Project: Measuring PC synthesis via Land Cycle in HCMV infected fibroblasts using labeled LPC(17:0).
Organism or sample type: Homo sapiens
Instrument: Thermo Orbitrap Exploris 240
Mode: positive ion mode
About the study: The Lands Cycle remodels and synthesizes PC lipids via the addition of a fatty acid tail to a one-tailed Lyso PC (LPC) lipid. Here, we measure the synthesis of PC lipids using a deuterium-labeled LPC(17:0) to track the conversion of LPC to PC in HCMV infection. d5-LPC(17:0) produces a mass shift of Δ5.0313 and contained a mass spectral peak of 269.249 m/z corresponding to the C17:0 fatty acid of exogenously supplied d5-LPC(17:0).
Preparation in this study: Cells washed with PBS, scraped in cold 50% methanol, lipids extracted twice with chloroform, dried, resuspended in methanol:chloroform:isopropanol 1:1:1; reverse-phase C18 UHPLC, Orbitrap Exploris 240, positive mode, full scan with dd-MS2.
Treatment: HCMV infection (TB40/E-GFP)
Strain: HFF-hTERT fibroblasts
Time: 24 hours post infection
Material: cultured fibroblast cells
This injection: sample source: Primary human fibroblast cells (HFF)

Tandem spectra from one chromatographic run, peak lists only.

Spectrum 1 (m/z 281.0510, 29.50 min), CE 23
No.	MZ	RA %
1	58.3397	57
2	62.0196	54
3	87.6203	57
4	100.4882	55
5	103.5176	64
6	113.5482	55
7	118.8175	53
8	148.4512	59
9	191.1137	62
10	216.6941	60
11	281.0514	100

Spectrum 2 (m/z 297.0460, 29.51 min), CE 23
No.	MZ	RA %
1	54.9846	46
2	71.4766	45
3	96.6092	43
4	110.3986	41
5	147.5487	47
6	156.3541	58
7	182.4500	45
8	297.0453	100

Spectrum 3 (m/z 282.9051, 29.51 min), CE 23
No.	MZ	RA %
1	169.9504	68
2	189.9025	81
3	211.9500	100

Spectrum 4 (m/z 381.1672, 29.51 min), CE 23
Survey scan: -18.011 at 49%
No.	MZ	RA %
1	78.0751	5
2	108.0190	6
3	175.9449	6
4	281.6886	6
5	309.7187	8
6	381.1672	100

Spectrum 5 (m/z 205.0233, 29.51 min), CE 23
No.	MZ	RA %
1	131.8572	11
2	177.0912	10
3	205.0234	100

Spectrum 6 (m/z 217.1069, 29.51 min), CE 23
No.	MZ	RA %
1	50.7891	28
2	50.8213	28
3	53.4709	35
4	72.3130	37
5	118.7367	32
6	121.3516	28
7	171.3706	29
8	217.1066	100

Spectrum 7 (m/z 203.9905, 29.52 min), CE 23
No.	MZ	RA %
1	69.9958	14
2	88.9782	13
3	99.0872	15
4	125.8898	14
5	203.9908	100

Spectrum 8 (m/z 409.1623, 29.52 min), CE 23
No.	MZ	RA %
1	91.9325	27
2	128.0613	26
3	157.8094	25
4	157.9985	26
5	232.1909	32
6	409.1617	100

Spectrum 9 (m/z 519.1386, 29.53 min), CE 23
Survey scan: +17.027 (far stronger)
No.	MZ	RA %
1	55.9898	63
2	59.0008	55
3	105.9232	57
4	110.9938	57
5	147.0251	59
6	156.1221	56
7	192.7766	62
8	223.2310	52
9	299.0613	100

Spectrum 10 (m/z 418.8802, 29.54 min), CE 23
No.	MZ	RA %
1	202.0657	100
2	260.9138	47
3	282.9050	50
4	334.3396	59

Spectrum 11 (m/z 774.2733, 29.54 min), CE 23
No.	MZ	RA %
1	90.9768	100
2	186.8128	95
3	269.8517	90
4	295.1028	97
5	539.7487	91

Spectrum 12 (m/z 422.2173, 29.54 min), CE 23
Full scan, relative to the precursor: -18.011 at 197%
No.	MZ	RA %
1	55.9122	100
2	76.0910	91
3	154.0617	91
4	178.8829	95
5	241.1591	95
6	371.7031	100

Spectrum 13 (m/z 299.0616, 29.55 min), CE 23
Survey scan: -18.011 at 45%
No.	MZ	RA %
1	73.7261	82
2	85.1010	92
3	93.1220	83
4	134.5174	82
5	150.4034	100
6	218.4830	91

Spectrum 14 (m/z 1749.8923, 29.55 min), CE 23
No.	MZ	RA %
1	176.1305	62
2	177.6440	63
3	349.8612	69
4	387.2355	70
5	463.0432	68
6	630.8406	72
7	777.1376	99
8	1153.1968	100
9	1173.7255	75
10	1429.4692	84

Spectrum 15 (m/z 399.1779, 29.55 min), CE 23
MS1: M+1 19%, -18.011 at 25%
No.	MZ	RA %
1	142.1843	3
2	160.9274	2
3	166.8251	3
4	202.0656	4
5	391.3495	3
6	399.1776	100

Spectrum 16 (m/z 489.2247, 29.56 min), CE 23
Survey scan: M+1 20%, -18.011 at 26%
No.	MZ	RA %
1	86.9856	5
2	144.8111	7
3	186.8993	7
4	379.7280	6
5	405.8187	8
6	418.9941	11
7	489.2252	100

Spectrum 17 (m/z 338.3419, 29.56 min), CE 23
No.	MZ	RA %
1	59.8550	26
2	66.4082	31
3	75.6910	28
4	81.2332	26
5	82.2553	26
6	96.4843	29
7	108.9993	31
8	114.9684	28
9	338.3424	100

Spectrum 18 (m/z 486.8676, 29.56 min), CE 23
No.	MZ	RA %
1	64.3278	80
2	97.7815	92
3	104.5003	100
4	131.4985	92
5	137.6102	99
6	224.3079	99
7	251.2304	82
8	308.9392	90
9	341.1897	95

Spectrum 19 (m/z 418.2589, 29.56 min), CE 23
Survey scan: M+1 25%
No.	MZ	RA %
1	51.0171	83
2	53.0522	78
3	83.9762	89
4	192.8351	88
5	207.1066	94
6	226.8242	93
7	271.9363	85
8	325.2486	91
9	350.8918	100

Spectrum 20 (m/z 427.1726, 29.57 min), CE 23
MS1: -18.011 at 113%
No.	MZ	RA %
1	50.9104	13
2	116.1301	11
3	189.7710	13
4	414.2801	13
5	427.1722	100

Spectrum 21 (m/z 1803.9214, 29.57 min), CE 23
No.	MZ	RA %
1	161.4980	82
2	170.1540	82
3	196.0661	94
4	219.5389	78
5	342.3959	92
6	350.4702	93
7	378.3524	92
8	468.9738	96
9	470.1997	100
10	480.2972	91
11	564.5805	90
12	709.8682	87
13	710.8934	78
14	820.6652	90

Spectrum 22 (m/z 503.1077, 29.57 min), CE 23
No.	MZ	RA %
1	58.0876	22
2	87.0667	20
3	87.0708	25
4	190.8639	20
5	203.0378	19
6	281.0508	31
7	299.0628	100
8	300.1283	19
9	305.1857	22
10	344.9778	22
11	378.7773	30
12	415.0359	70
13	452.9573	23

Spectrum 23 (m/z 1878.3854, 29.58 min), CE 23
No.	MZ	RA %
1	205.7420	100
2	206.9870	82
3	239.7822	92
4	287.1335	89
5	346.3977	79
6	471.1784	86
7	617.0499	93
8	682.9771	99
9	804.6314	81
10	811.9564	90
11	1683.1306	97

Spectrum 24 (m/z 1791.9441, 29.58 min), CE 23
No.	MZ	RA %
1	168.9148	72
2	206.0425	69
3	208.9494	75
4	274.5991	76
5	472.6412	77
6	486.1129	77
7	507.2498	100
8	753.5736	76
9	1103.1168	78
10	1210.2982	77
11	1251.5142	89
12	1707.2595	86

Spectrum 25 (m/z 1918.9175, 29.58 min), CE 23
No.	MZ	RA %
1	170.4487	85
2	247.4891	92
3	247.8772	82
4	256.7819	97
5	1167.4093	83
6	1173.8887	93
7	1326.3927	100
8	1471.8774	87

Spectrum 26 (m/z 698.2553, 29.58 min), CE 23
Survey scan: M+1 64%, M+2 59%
No.	MZ	RA %
1	74.9959	30
2	93.9680	38
3	125.9188	39
4	239.0959	56
5	295.1038	100
6	541.7827	35

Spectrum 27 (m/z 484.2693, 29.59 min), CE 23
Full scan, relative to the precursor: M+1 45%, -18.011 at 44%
No.	MZ	RA %
1	105.8513	47
2	145.9348	41
3	151.8713	46
4	155.9606	40
5	169.0150	39
6	182.8803	41
7	229.9023	45
8	234.0078	40
9	384.3816	47
10	484.2764	100

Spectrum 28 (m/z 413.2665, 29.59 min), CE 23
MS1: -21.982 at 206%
No.	MZ	RA %
1	82.9054	17
2	94.9764	16
3	313.2776	16
4	413.2663	100

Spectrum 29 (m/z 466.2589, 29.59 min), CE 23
No.	MZ	RA %
1	51.0788	91
2	86.0921	82
3	97.0002	87
4	103.1023	83
5	105.1145	90
6	165.8125	79
7	183.8881	82
8	207.0461	91
9	219.9493	100
10	381.9018	88
11	397.4431	87

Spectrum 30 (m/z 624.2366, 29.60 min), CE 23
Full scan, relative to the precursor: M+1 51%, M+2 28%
No.	MZ	RA %
1	239.0956	93
2	253.2117	65
3	283.1449	59
4	295.1031	100
5	464.3251	66

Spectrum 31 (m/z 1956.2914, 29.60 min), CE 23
No.	MZ	RA %
1	186.8762	86
2	369.9742	85
3	893.8057	85
4	1860.3361	100

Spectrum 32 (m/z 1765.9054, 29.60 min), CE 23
No.	MZ	RA %
1	153.3631	70
2	184.1475	73
3	202.0658	100
4	258.8510	64
5	267.1024	64
6	334.8154	69
7	393.9909	70

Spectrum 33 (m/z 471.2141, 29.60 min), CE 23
No.	MZ	RA %
1	62.0415	30
2	119.9347	31
3	230.2670	32
4	291.2166	29
5	471.2156	100

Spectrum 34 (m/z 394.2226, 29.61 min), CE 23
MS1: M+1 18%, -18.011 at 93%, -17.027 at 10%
No.	MZ	RA %
1	89.9712	87
2	89.9746	77
3	165.9167	78
4	273.3440	100
5	289.9960	97
6	308.9404	90
7	317.8044	82

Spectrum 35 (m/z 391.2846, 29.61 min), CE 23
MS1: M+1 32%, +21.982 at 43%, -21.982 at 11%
No.	MZ	RA %
1	50.0732	84
2	102.0160	87
3	142.8166	83
4	160.0119	100

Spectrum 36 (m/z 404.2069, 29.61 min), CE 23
No.	MZ	RA %
1	58.6937	80
2	59.1101	92
3	60.7684	86
4	88.1994	86
5	91.6384	79
6	109.1955	79
7	119.1213	75
8	163.4624	84
9	254.6289	83
10	352.7393	90
11	378.4024	100

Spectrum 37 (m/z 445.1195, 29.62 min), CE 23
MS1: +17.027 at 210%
No.	MZ	RA %
1	175.9854	43
2	253.3190	41
3	336.3432	44
4	359.0279	100
5	407.6884	46

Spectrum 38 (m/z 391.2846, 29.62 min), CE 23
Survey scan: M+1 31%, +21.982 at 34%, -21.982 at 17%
No.	MZ	RA %
1	73.4538	91
2	74.0486	84
3	76.3334	97
4	83.4946	83
5	89.1898	92
6	172.7749	100
7	179.5314	97
8	186.6844	100
9	214.4163	94
10	350.2709	96

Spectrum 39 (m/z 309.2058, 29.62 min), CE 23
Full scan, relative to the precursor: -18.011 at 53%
No.	MZ	RA %
1	53.8161	73
2	54.1395	74
3	57.2629	78
4	60.5405	83
5	91.5958	76
6	93.8341	100
7	143.7966	88
8	182.2623	86
9	203.0712	90
10	286.0498	87
11	309.2061	85

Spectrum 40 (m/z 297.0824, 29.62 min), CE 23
No.	MZ	RA %
1	54.9086	91
2	107.1471	92
3	125.9244	100
4	282.0737	90
5	283.8434	91

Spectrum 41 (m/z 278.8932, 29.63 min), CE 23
No.	MZ	RA %
1	134.0547	94
2	135.8989	100
3	184.8707	87
4	207.2466	91
5	223.9472	86

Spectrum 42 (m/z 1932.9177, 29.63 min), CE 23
No.	MZ	RA %
1	178.4255	91
2	185.8311	86
3	207.0719	94
4	307.3959	72
5	344.3026	72
6	345.1008	80
7	491.3984	80
8	498.1703	86
9	875.4037	100
10	1299.6085	88
11	1494.8962	83
12	1912.3660	89

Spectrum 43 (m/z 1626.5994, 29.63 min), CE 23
No.	MZ	RA %
1	167.7156	88
2	170.4964	86
3	280.6191	83
4	332.1829	84
5	827.3671	83
6	1211.8755	100
7	1268.4207	93

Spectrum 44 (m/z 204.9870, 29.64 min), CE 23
No.	MZ	RA %
1	55.9187	10
2	88.9785	17
3	133.0579	11
4	204.9869	100

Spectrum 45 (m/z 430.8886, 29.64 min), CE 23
No.	MZ	RA %
1	68.0155	47
2	285.2483	59
3	299.9222	57
4	343.0151	62
5	359.0296	64
6	360.0304	68
7	361.0265	100

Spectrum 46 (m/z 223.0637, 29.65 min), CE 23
No.	MZ	RA %
1	69.9340	16
2	90.8608	15
3	160.9390	14
4	223.0633	100

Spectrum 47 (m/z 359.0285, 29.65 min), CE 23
No.	MZ	RA %
1	64.1595	64
2	70.1634	65
3	72.2109	69
4	73.8734	67
5	93.5380	84
6	190.4607	77
7	205.1446	72
8	250.2375	100
9	271.6408	70

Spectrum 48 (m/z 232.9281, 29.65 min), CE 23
No.	MZ	RA %
1	50.4460	83
2	65.4980	93
3	93.2430	84
4	103.7457	96
5	123.3780	100
6	132.7279	94
7	154.9924	87
8	172.8389	99
9	175.7174	98

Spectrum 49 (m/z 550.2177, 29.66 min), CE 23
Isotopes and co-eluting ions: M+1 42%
No.	MZ	RA %
1	86.9794	88
2	141.1780	85
3	200.0909	100
4	306.2461	97

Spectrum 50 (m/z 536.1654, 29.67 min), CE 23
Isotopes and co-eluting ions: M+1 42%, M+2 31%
No.	MZ	RA %
1	108.9425	18
2	165.8927	20
3	281.0503	25
4	299.0619	100
5	321.2190	19
6	415.0381	38
7	503.1094	44

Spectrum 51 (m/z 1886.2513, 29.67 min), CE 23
No.	MZ	RA %
1	272.9439	76
2	282.0926	84
3	392.9370	100
4	418.0774	86
5	479.7433	100
6	507.9520	76
7	550.0138	75
8	600.9152	95
9	624.1500	84
10	763.8002	83
11	810.5264	83
12	1422.5419	95

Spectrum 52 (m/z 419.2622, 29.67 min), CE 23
No.	MZ	RA %
1	51.6981	93
2	67.9920	90
3	88.8538	81
4	91.3285	100
5	93.3352	85
6	95.1728	85
7	108.1311	81
8	109.7621	93
9	267.5057	83
10	286.9398	97

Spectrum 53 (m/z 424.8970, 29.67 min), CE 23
No.	MZ	RA %
1	94.9928	100
2	95.1248	91
3	129.1171	82
4	234.1560	100
5	306.7659	99
6	393.2417	86

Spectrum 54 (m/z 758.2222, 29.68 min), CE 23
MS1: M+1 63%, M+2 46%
No.	MZ	RA %
1	80.9481	5
2	81.9007	4
3	88.9784	7
4	93.8738	5
5	149.0449	8
6	167.0556	12
7	221.0846	16
8	225.0433	11
9	239.0950	24
10	252.9019	5
11	281.0510	38
12	295.1040	8
13	299.0620	100
14	341.0176	7
15	355.0699	40
16	359.0284	42
17	383.7402	5
18	415.0370	49
19	429.0890	60
20	489.0526	4
21	503.1074	56
22	758.2211	11

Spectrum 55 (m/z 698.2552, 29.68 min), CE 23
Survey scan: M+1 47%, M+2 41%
No.	MZ	RA %
1	169.9317	94
2	328.9031	91
3	359.0348	80
4	392.3657	100
5	415.8643	87
6	478.8914	85

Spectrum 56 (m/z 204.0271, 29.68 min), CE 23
No.	MZ	RA %
1	117.0787	15
2	118.0375	15
3	144.1170	15
4	144.8936	14
5	148.0629	14
6	152.8291	15
7	161.0427	15
8	204.0267	100

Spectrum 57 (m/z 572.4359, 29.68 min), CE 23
No.	MZ	RA %
1	102.9867	85
2	240.9509	100
3	312.7663	99
4	450.8417	84

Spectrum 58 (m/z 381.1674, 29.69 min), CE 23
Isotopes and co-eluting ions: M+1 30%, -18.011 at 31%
No.	MZ	RA %
1	54.9483	6
2	79.0032	7
3	88.9783	6
4	129.0704	7
5	203.9576	6
6	261.9469	6
7	312.8608	7
8	320.3451	7
9	381.1670	100

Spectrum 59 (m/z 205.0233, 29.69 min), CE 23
No.	MZ	RA %
1	74.0428	10
2	84.0933	9
3	88.9781	11
4	205.0231	100

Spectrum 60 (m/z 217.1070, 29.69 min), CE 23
No.	MZ	RA %
1	82.9045	19
2	153.8759	18
3	155.0704	40
4	217.1075	100

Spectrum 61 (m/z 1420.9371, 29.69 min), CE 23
No.	MZ	RA %
1	202.0888	100
2	522.3102	56
3	591.1615	59
4	887.9353	59
5	1072.1483	67

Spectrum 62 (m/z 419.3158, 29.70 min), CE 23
No.	MZ	RA %
1	61.9220	82
2	74.0696	69
3	119.9907	67
4	152.8471	72
5	202.2534	74
6	350.8944	100
7	351.2366	76
8	402.9307	77

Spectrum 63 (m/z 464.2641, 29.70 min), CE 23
No.	MZ	RA %
1	94.0566	85
2	113.0544	88
3	115.9642	75
4	181.9451	100
5	208.1589	81
6	357.0612	88
